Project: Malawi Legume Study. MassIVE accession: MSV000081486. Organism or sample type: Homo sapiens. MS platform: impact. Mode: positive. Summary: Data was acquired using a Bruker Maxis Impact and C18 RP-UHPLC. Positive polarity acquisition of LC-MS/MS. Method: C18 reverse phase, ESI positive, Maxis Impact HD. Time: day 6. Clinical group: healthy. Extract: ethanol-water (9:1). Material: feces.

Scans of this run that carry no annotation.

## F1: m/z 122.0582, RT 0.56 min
122.0586 <100>, 98.0208 <6>, 90.9503 <5>, 98.9916 <3>

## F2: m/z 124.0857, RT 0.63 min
124.0869 <100>, 119.0088 <6>, 79.0527 <6>, 107.0611 <6>, 84.9611 <5>

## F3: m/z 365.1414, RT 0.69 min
365.1375 <100>, 339.2320 <26>, 300.1607 <14>, 230.0441 <12>, 121.0724 <10>, 221.2700 <10>, 99.0429 <9>, 199.0672 <9>, 318.0370 <9>, 337.1981 <9>
302.9709 <9>, 217.0582 <9>, 355.1980 <9>, 176.0764 <8>, 271.9907 <8>, 347.1783 <8>, 257.1016 <7>, 283.0214 <7>, 318.9857 <7>, 83.0206 <7>
243.0600 <7>, 315.8891 <7>, 237.2123 <7>, 221.0754 <6>, 256.9790 <6>, 299.1320 <6>, 215.1410 <5>, 342.1813 <5>

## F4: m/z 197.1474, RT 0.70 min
95.0598 <100>, 112.0848 <42>, 197.1479 <42>, 176.0106 <15>, 172.9549 <11>, 179.1422 <11>, 185.9167 <11>, 106.0694 <10>, 174.9798 <10>, 177.0126 <9>
169.1391 <9>, 178.1351 <9>, 154.9675 <8>

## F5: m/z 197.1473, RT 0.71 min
112.0871 <100>, 95.0605 <82>, 197.1468 <52>, 178.1380 <38>, 105.0336 <13>, 145.0013 <11>, 83.0481 <10>, 113.0924 <8>, 125.0023 <8>, 161.1016 <8>
83.0835 <7>, 169.9882 <7>, 76.1056 <6>, 174.9723 <6>, 172.9484 <6>, 138.0544 <5>, 194.0119 <5>, 193.0359 <5>, 87.0441 <5>, 120.0451 <5>
150.0487 <5>, 112.9750 <4>

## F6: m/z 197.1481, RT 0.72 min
95.0608 <100>, 112.0868 <98>, 197.1478 <40>, 178.1343 <16>, 96.0628 <9>, 174.9732 <9>, 113.0895 <7>, 89.0432 <7>, 146.0324 <6>, 174.2097 <6>
187.9983 <4>, 97.9904 <4>, 105.9984 <4>, 110.0714 <4>, 120.0018 <4>

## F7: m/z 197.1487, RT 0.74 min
112.0870 <100>, 197.1488 <75>, 95.0597 <66>, 178.1376 <31>, 113.0893 <9>, 113.0754 <7>, 97.9927 <7>, 109.1027 <6>, 96.0609 <5>, 121.0883 <5>
166.9617 <5>, 137.0597 <5>, 185.1265 <5>, 195.1598 <5>, 132.9772 <4>, 85.0677 <4>, 133.9885 <4>, 106.0515 <4>, 191.1217 <4>, 132.0527 <4>
178.9967 <3>, 127.0792 <3>, 179.1223 <3>, 183.0957 <3>, 191.0569 <3>

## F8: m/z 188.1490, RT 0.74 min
145.1351 <100>, 128.1068 <45>, 86.0968 <43>, 146.1341 <11>, 143.1175 <10>, 188.1495 <9>, 129.1066 <8>, 163.9428 <8>, 105.9352 <8>, 141.0564 <7>
97.9893 <6>, 114.0912 <6>, 169.1342 <6>, 177.0193 <5>, 102.9685 <5>, 163.9251 <5>, 132.0113 <5>, 146.1183 <5>, 164.8896 <5>, 118.0644 <5>
152.0172 <5>, 181.9491 <5>, 159.0063 <4>, 162.0082 <4>, 176.9757 <4>, 84.9584 <4>, 136.9512 <4>, 141.9491 <4>

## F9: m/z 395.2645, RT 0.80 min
209.1279 <100>, 322.9435 <11>, 393.1840 <10>, 337.1107 <10>, 376.4355 <10>, 245.9931 <9>, 210.1301 <9>, 258.9707 <7>, 211.0125 <7>, 175.0858 <7>
337.2776 <6>, 383.0551 <6>, 123.0822 <6>, 225.0010 <6>, 250.9211 <6>, 276.0026 <6>, 189.0026 <5>, 232.0641 <5>, 334.1705 <5>, 218.0662 <5>
328.9288 <5>, 372.1902 <5>, 207.0331 <5>, 241.9589 <5>, 303.1957 <5>, 234.8486 <4>, 174.8847 <4>, 214.1234 <4>

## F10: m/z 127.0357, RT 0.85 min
127.0391 <100>, 84.9589 <29>, 109.0336 <5>, 121.9813 <5>, 125.0766 <5>, 108.0463 <4>, 111.0463 <4>, 97.9931 <3>, 117.0418 <3>

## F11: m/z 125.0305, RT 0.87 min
84.9598 <100>, 102.9702 <34>, 125.0288 <12>, 93.0368 <12>, 84.9372 <7>, 84.0420 <6>

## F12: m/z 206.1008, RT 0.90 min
188.0714 <100>, 146.0610 <42>, 189.0752 <15>, 118.0635 <14>, 159.0931 <12>, 144.0791 <8>, 170.0644 <7>, 132.0842 <5>, 140.9823 <5>, 138.0649 <4>
143.0798 <4>, 186.0273 <4>, 164.9959 <4>, 166.1699 <4>, 166.0885 <4>, 171.0636 <3>, 130.0665 <3>, 155.0589 <3>

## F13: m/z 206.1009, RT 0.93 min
188.0709 <100>, 146.0609 <53>, 144.0817 <17>, 159.0943 <15>, 170.0613 <15>, 189.0729 <14>, 147.0659 <12>, 117.0572 <9>, 118.0631 <7>, 132.0779 <7>
154.9298 <3>, 119.0630 <3>, 149.0971 <3>, 152.0275 <3>, 159.9617 <3>, 186.9526 <3>, 155.0619 <3>, 201.0000 <3>, 148.0666 <2>, 161.0446 <2>
191.0710 <2>, 109.1003 <2>, 189.1035 <2>, 75.0248 <2>, 128.0731 <2>, 129.0997 <2>, 131.0150 <2>, 146.0871 <2>

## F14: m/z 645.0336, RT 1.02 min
495.9895 <100>, 476.0800 <98>, 435.3503 <93>, 372.4411 <88>, 393.1444 <86>, 474.2054 <72>, 441.0493 <67>, 337.0790 <63>, 517.4454 <63>, 478.4390 <56>
366.9772 <53>, 478.0544 <51>, 536.7197 <51>, 262.0074 <49>, 554.7964 <49>, 229.0488 <46>, 304.1298 <44>, 373.4008 <44>, 569.6052 <44>, 171.9256 <42>
321.2132 <42>, 486.0391 <42>, 609.3251 <42>, 465.1292 <40>, 502.7505 <40>, 407.1875 <37>, 532.9451 <37>, 629.8969 <37>

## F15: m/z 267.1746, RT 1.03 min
250.1448 <100>, 137.0598 <79>, 251.1482 <12>, 179.0692 <11>, 201.0096 <11>, 137.0392 <10>, 138.0652 <10>, 210.9222 <9>, 182.9946 <8>, 226.0900 <8>
107.0878 <8>, 112.0841 <8>, 176.9632 <7>, 183.9680 <7>, 85.0997 <7>, 154.0000 <7>, 122.0362 <7>, 178.9971 <6>, 89.0768 <6>, 178.0885 <5>
219.0210 <5>, 237.0327 <5>, 240.9929 <4>

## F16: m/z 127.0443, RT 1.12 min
84.9601 <100>, 109.0309 <33>, 108.0465 <13>, 102.9718 <12>, 100.0758 <10>, 120.9765 <10>, 81.0321 <9>

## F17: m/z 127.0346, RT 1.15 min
84.9588 <100>, 102.9715 <42>, 82.0703 <12>, 108.0448 <11>, 113.0024 <10>, 113.0176 <9>, 109.0313 <8>, 110.0084 <7>, 84.0441 <7>

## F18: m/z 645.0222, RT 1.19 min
645.0239 <100>, 89.1266 <35>, 216.1192 <33>, 341.9522 <32>, 342.9788 <28>, 326.0133 <27>, 340.1168 <26>, 332.1500 <25>, 488.1852 <25>, 237.1911 <24>
336.9118 <24>, 434.0716 <24>, 464.2375 <24>, 543.0712 <24>, 565.9443 <23>, 589.9657 <22>, 530.5531 <21>, 357.2101 <18>, 466.4188 <18>, 310.9098 <17>
337.0980 <17>, 347.0824 <17>, 413.8213 <16>, 623.0085 <16>

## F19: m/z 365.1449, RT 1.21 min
365.1401 <100>, 337.9474 <12>, 337.2096 <11>, 253.9490 <10>, 117.0734 <10>, 168.0442 <10>, 259.0499 <10>, 214.9835 <9>, 212.9525 <9>, 314.9422 <8>
207.0308 <8>, 259.0990 <7>, 319.1554 <7>, 345.0421 <7>, 245.0657 <6>, 309.7824 <6>, 245.1104 <6>, 320.1128 <6>, 140.9223 <5>, 275.1536 <5>

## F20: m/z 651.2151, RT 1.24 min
337.1041 <100>, 338.1131 <16>, 266.7042 <10>, 402.9992 <10>, 376.1236 <9>, 425.9478 <9>, 547.5759 <9>, 591.6539 <9>, 363.9357 <8>, 341.0175 <7>
411.1277 <7>, 339.8793 <7>, 83.0216 <7>, 338.0785 <7>, 149.0624 <6>, 438.4994 <6>, 475.1247 <6>, 561.7822 <6>, 280.0244 <6>, 354.9311 <6>
372.9642 <6>, 556.1695 <6>, 487.0413 <5>, 324.9926 <5>, 492.9092 <5>, 356.9782 <4>, 422.1392 <4>, 496.0568 <4>

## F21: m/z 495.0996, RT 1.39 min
361.0593 <100>, 245.0306 <26>, 227.0245 <17>, 394.0465 <15>, 246.0015 <14>, 362.0553 <13>, 153.0264 <12>, 255.0240 <10>, 355.0068 <10>, 208.9998 <9>
354.9581 <9>, 377.0518 <9>, 403.0107 <9>, 378.0069 <8>, 150.0934 <7>, 210.0100 <7>, 384.0777 <7>, 195.9835 <7>, 229.0528 <7>, 349.2275 <7>
149.0626 <7>, 165.0207 <7>, 226.8673 <7>, 343.1031 <7>, 369.1812 <7>, 169.0160 <7>, 185.0155 <7>, 283.0358 <7>

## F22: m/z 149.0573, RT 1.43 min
149.0601 <100>, 105.0333 <25>, 130.0480 <16>, 78.9966 <13>, 106.9783 <12>, 88.9842 <10>, 99.0007 <10>, 131.9355 <10>, 137.0233 <10>, 100.0439 <8>
115.9812 <8>, 122.0128 <5>

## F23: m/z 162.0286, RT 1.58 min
160.0326 <100>, 109.8746 <89>, 117.0514 <87>, 135.0584 <74>, 128.0238 <72>, 134.0606 <70>, 144.0465 <65>, 162.0322 <59>, 147.0088 <57>, 133.0225 <50>
91.0533 <46>, 116.0489 <35>

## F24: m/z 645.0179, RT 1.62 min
645.0174 <100>, 352.9196 <56>, 285.1636 <55>, 447.8645 <52>, 489.9705 <45>, 300.8387 <44>, 343.9604 <44>, 337.1224 <42>, 431.1039 <42>, 534.0483 <38>
252.9841 <36>, 291.0257 <36>, 410.9885 <34>, 391.1489 <33>, 499.9584 <33>, 607.3437 <33>, 396.8107 <31>, 538.3877 <31>, 320.9760 <30>, 368.9841 <30>
379.2477 <30>, 482.4806 <30>, 416.0423 <27>, 456.9702 <27>, 493.9758 <27>, 528.4963 <27>, 532.6721 <27>, 551.0372 <27>

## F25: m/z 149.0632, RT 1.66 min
149.0592 <100>, 130.0090 <17>, 84.0441 <15>, 137.0065 <10>, 139.0416 <10>, 99.0032 <9>, 132.0018 <7>

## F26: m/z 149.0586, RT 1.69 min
149.0605 <100>, 105.0354 <26>, 132.0041 <5>, 122.0210 <4>, 130.0492 <4>, 121.0281 <3>, 121.0725 <3>

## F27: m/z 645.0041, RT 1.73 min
303.1913 <100>, 331.0068 <84>, 321.9702 <76>, 498.7016 <74>, 506.6136 <74>, 350.7695 <68>, 536.1080 <68>, 216.1453 <66>, 361.9686 <66>, 461.8353 <66>
474.8989 <63>, 223.0446 <61>, 266.9278 <58>, 369.9325 <58>, 337.1076 <55>, 417.8017 <55>, 471.8192 <55>, 610.1765 <55>, 560.1320 <53>, 561.8453 <47>
564.4899 <47>, 469.1775 <45>, 371.1577 <42>, 602.0202 <42>, 641.9951 <42>

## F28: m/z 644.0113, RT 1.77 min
644.0126 <100>, 429.2529 <10>, 269.1291 <9>, 490.9885 <9>, 498.8211 <8>, 434.0387 <7>, 612.8480 <7>, 282.0188 <7>, 254.0941 <7>, 301.0808 <6>
415.2690 <6>, 445.2075 <6>, 144.9812 <6>, 332.9352 <6>, 365.1362 <6>, 428.8872 <6>, 517.5740 <6>, 537.9727 <6>, 503.0115 <5>, 528.9293 <5>
213.1312 <5>, 228.0937 <5>, 362.8931 <5>, 456.1357 <5>, 548.3550 <5>, 572.8694 <5>

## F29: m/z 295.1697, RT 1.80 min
136.0771 <100>, 295.1719 <17>, 109.0682 <12>, 197.0126 <10>, 135.0528 <10>, 274.9744 <10>, 213.1644 <9>, 235.1357 <8>, 259.1884 <7>, 141.0024 <6>
176.9830 <6>, 235.0840 <6>, 132.0994 <5>

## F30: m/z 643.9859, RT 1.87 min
415.0397 <100>, 269.9603 <88>, 411.4379 <81>, 298.9889 <79>, 125.0318 <64>, 339.2324 <60>, 354.9272 <60>, 595.4711 <60>, 486.9829 <57>, 558.1298 <57>
183.0347 <55>, 364.8821 <55>, 545.1954 <55>, 296.0478 <52>, 627.9423 <52>, 481.0073 <50>, 503.3947 <50>, 529.5212 <50>, 480.2534 <45>, 418.0883 <43>
379.0814 <40>, 476.1606 <40>, 510.9215 <40>, 516.2131 <40>, 520.3971 <40>, 149.0608 <38>, 199.1080 <38>, 232.9589 <38>

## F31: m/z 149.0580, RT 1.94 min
149.0600 <100>, 105.0324 <30>, 132.0033 <30>, 85.0510 <12>, 140.0691 <10>, 84.0450 <9>, 104.0072 <7>, 140.0313 <7>

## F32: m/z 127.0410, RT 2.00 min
127.0410 <100>, 84.9578 <24>, 102.9685 <14>, 110.0590 <8>, 121.0356 <7>, 109.0649 <5>

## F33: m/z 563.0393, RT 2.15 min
293.0134 <100>, 156.0130 <13>, 294.0183 <13>, 295.0193 <10>, 114.0387 <8>, 271.0373 <8>, 377.9330 <7>, 399.1620 <7>, 175.0839 <7>, 471.7490 <7>
377.1063 <6>, 460.4665 <6>, 455.0125 <6>, 285.0372 <6>, 360.1887 <6>, 396.9950 <6>, 272.0335 <6>, 296.0055 <6>, 443.1154 <6>, 469.4667 <6>
183.0134 <5>, 344.9841 <5>, 354.1358 <5>, 442.1403 <5>, 239.9178 <5>, 249.0616 <5>, 390.9085 <5>, 456.0844 <5>

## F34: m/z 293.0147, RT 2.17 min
293.0171 <100>, 174.0346 <11>, 136.9359 <9>, 135.1188 <7>, 162.0774 <7>, 247.1758 <6>, 282.2029 <6>, 274.1027 <6>, 202.1167 <5>, 215.0211 <5>
105.0370 <5>, 99.9860 <4>, 197.0336 <4>, 230.0692 <4>, 238.9984 <3>

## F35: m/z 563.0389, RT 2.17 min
293.0142 <100>, 294.0154 <25>, 271.0338 <15>, 295.0122 <12>, 311.0307 <12>, 474.4265 <9>, 344.9958 <7>, 363.0073 <6>, 337.1061 <5>, 435.9947 <4>
138.0058 <4>, 217.0574 <4>, 188.9181 <4>, 252.8617 <4>, 293.0576 <4>, 313.0372 <4>, 452.9343 <4>, 201.0647 <4>, 293.2269 <4>, 346.0113 <4>
398.1223 <4>, 445.1516 <4>, 463.4956 <4>, 466.8433 <4>, 150.1077 <3>, 393.9650 <3>, 284.0062 <3>, 471.9071 <3>

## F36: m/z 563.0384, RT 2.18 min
293.0143 <100>, 294.0157 <18>, 295.0087 <15>, 363.0096 <13>, 156.0134 <10>, 292.9669 <9>, 290.0067 <9>, 349.1598 <8>, 489.1982 <8>, 345.0024 <7>
249.1094 <7>, 398.9927 <7>, 384.1007 <6>, 392.9558 <6>, 403.0034 <6>, 271.0304 <6>, 362.0320 <6>, 334.9650 <5>, 285.0923 <5>, 239.0693 <5>
240.0362 <5>, 273.0342 <5>, 364.0247 <5>, 414.0003 <4>, 237.1121 <4>, 458.7048 <4>, 110.0490 <4>, 132.0742 <4>

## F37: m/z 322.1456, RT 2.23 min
191.0849 <100>, 303.1339 <31>, 120.0478 <20>, 149.0759 <16>, 304.1432 <11>, 237.1135 <8>, 124.0730 <8>, 305.2182 <8>, 192.0652 <7>, 305.1515 <7>
152.0593 <7>, 258.0525 <7>, 189.0540 <6>, 222.1300 <6>, 286.1306 <6>, 114.0322 <6>, 206.9289 <6>, 78.0356 <6>, 121.0766 <6>, 103.0181 <6>
174.1111 <6>, 310.9231 <6>, 142.0890 <5>, 175.0634 <5>, 241.1167 <5>, 132.0444 <5>, 192.0871 <5>, 265.2505 <5>

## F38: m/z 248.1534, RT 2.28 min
225.0931 <100>, 248.1537 <60>, 229.2044 <22>, 155.1172 <20>, 129.1428 <12>, 119.0483 <10>, 210.0699 <10>, 107.0523 <8>, 212.1547 <8>, 226.0892 <7>
178.0716 <7>, 113.0723 <7>, 212.1787 <7>, 210.1040 <7>, 206.0856 <6>, 227.1461 <6>, 230.2051 <6>, 205.0250 <6>, 211.1098 <6>, 138.9803 <5>
154.0775 <5>, 178.1147 <5>, 84.0810 <5>, 159.0875 <5>, 244.0252 <5>, 120.0547 <4>, 131.1529 <4>, 213.1752 <4>

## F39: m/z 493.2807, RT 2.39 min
493.2766 <100>, 155.1195 <57>, 466.2710 <32>, 453.2558 <31>, 322.1269 <25>, 279.1314 <24>, 421.2403 <23>, 379.0159 <22>, 351.9223 <21>, 197.1265 <20>
480.4277 <20>, 240.1719 <19>, 187.0915 <18>, 253.0869 <18>, 265.0661 <17>, 330.9212 <17>, 491.1804 <16>, 425.4961 <15>, 333.1998 <15>, 433.2220 <15>
229.1888 <14>, 230.1282 <14>, 323.2200 <14>, 383.8003 <14>, 211.0759 <13>, 293.9955 <13>, 368.2299 <13>, 401.1090 <13>

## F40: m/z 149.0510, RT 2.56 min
89.0581 <100>, 120.0200 <93>, 105.0326 <87>, 121.0566 <80>, 126.9964 <77>, 140.0284 <77>, 130.0051 <73>

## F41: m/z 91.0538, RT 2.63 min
91.0544 <100>, 88.0241 <18>

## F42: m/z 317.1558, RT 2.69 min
149.0592 <100>, 105.0338 <31>, 317.1577 <11>, 177.0084 <8>, 184.1063 <8>, 190.9836 <8>, 217.1575 <8>, 236.0781 <8>, 109.0648 <7>, 249.0387 <7>
151.0739 <7>, 232.9806 <7>, 95.0860 <6>, 150.0451 <6>, 131.9714 <6>, 185.1380 <6>, 119.0146 <5>, 203.1446 <5>, 242.9506 <5>, 144.0726 <5>
255.0956 <5>, 133.1040 <5>, 199.0251 <5>, 98.0207 <5>, 146.0325 <5>, 106.0380 <5>, 193.0144 <4>, 266.0773 <4>

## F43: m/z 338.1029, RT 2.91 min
182.0807 <100>, 164.0715 <97>, 136.0771 <33>, 228.1288 <28>, 303.0690 <23>, 161.1051 <18>, 280.1112 <17>, 97.0287 <17>, 179.1054 <17>, 165.0800 <16>
318.1420 <16>, 122.0663 <16>, 276.0316 <16>, 184.0861 <15>, 277.3467 <15>, 318.0477 <15>, 290.9785 <14>, 124.0743 <14>, 158.1261 <13>, 207.2151 <13>
291.9771 <12>, 158.9290 <11>, 292.6774 <11>, 212.0228 <10>, 314.2071 <10>, 183.0833 <9>, 224.0982 <9>, 225.1855 <9>

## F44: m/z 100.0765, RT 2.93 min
100.0766 <100>, 97.0273 <8>, 98.0157 <8>

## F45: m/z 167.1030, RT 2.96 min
84.9590 <100>, 143.9956 <23>, 102.9700 <18>, 125.0612 <8>, 125.9859 <7>, 135.0514 <7>, 161.9879 <7>, 121.9666 <7>, 124.0878 <7>, 165.0066 <6>

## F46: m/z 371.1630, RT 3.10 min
371.1616 <100>, 357.0765 <11>, 349.0058 <10>, 297.0872 <8>, 295.9949 <8>, 350.6655 <8>, 360.0038 <8>, 84.0447 <7>, 329.0957 <7>, 356.0744 <7>
123.0791 <7>, 132.0828 <7>, 192.1140 <7>, 220.9017 <7>, 244.9607 <7>, 136.0570 <6>, 369.2596 <6>, 159.0481 <6>, 160.9886 <6>, 308.0395 <6>
329.7177 <6>, 340.0039 <6>, 88.0337 <6>, 112.8969 <6>, 203.0855 <6>, 272.2553 <6>, 295.9567 <6>, 348.9513 <6>

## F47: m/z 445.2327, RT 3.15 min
445.2380 <100>, 250.1378 <38>, 267.1696 <32>, 137.0621 <20>, 138.0609 <10>, 293.0815 <9>, 421.2436 <8>, 315.1158 <8>, 150.0437 <8>, 87.9661 <7>
164.9837 <7>, 213.1566 <7>, 292.0930 <7>, 316.0968 <7>, 429.1955 <7>, 129.0691 <7>, 173.0974 <7>, 291.1929 <7>, 427.2188 <7>, 227.1074 <6>
268.1692 <6>, 381.1953 <6>, 390.1778 <6>, 180.1020 <6>, 202.9528 <6>, 325.1501 <6>, 371.0182 <6>, 396.4145 <6>

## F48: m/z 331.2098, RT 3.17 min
331.2119 <100>, 149.0597 <21>, 329.1912 <7>, 329.2462 <3>, 285.0963 <2>, 329.1483 <2>, 86.0922 <2>, 137.0993 <2>, 265.0260 <2>, 161.0966 <2>
187.0423 <2>, 185.0474 <2>, 249.1253 <2>, 150.0672 <1>, 239.1488 <1>, 129.1062 <1>, 215.1257 <1>, 270.7938 <1>, 303.1868 <1>, 188.1111 <1>
251.0851 <1>, 268.9269 <1>, 129.0528 <1>, 230.0529 <1>, 236.0653 <1>, 84.0809 <1>, 185.1186 <1>, 314.9534 <1>

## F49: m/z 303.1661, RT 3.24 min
180.1028 <100>, 303.1630 <32>, 138.0919 <11>, 272.0510 <11>, 181.1035 <10>, 207.1076 <10>, 256.1451 <10>, 260.0250 <10>, 84.9584 <9>, 194.0454 <9>
197.0707 <9>, 125.0803 <8>, 106.0659 <8>, 111.0458 <8>, 124.9664 <8>, 222.1654 <8>, 201.0462 <7>, 275.0717 <7>, 113.0630 <7>, 170.0757 <7>
243.0940 <7>, 177.1035 <7>, 180.9823 <7>, 258.1306 <7>, 214.9905 <6>, 122.0591 <6>, 166.0844 <6>, 191.0695 <6>

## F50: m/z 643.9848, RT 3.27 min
579.2442 <100>, 539.7074 <84>, 440.1458 <82>, 642.2989 <78>, 263.0140 <75>, 465.0702 <69>, 215.1382 <67>, 330.3932 <65>, 564.1917 <61>, 130.0657 <57>
634.1968 <57>, 254.0241 <55>, 316.1373 <55>, 514.8101 <55>, 560.2596 <55>, 155.0812 <53>, 497.5737 <53>, 540.0059 <53>, 622.0358 <53>, 260.1670 <51>
418.1708 <51>, 628.0540 <51>, 163.0808 <49>, 640.3072 <49>, 458.0487 <47>, 80.9475 <45>, 174.9158 <45>, 442.9449 <45>

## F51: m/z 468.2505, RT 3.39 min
468.2500 <100>, 344.1727 <22>, 285.1625 <15>, 345.1860 <12>, 211.1262 <11>, 356.1700 <10>, 303.1749 <9>, 210.9940 <9>, 270.1097 <9>, 158.0811 <9>
331.2251 <9>, 466.3807 <9>, 158.1915 <8>, 269.1364 <8>, 459.1714 <8>, 163.0781 <7>, 258.0373 <7>, 352.0276 <7>, 443.8518 <7>, 175.0405 <7>
257.1320 <7>, 365.0872 <7>, 421.0365 <7>, 120.0836 <7>, 254.9775 <7>, 344.1072 <7>, 227.0860 <6>, 401.0982 <6>
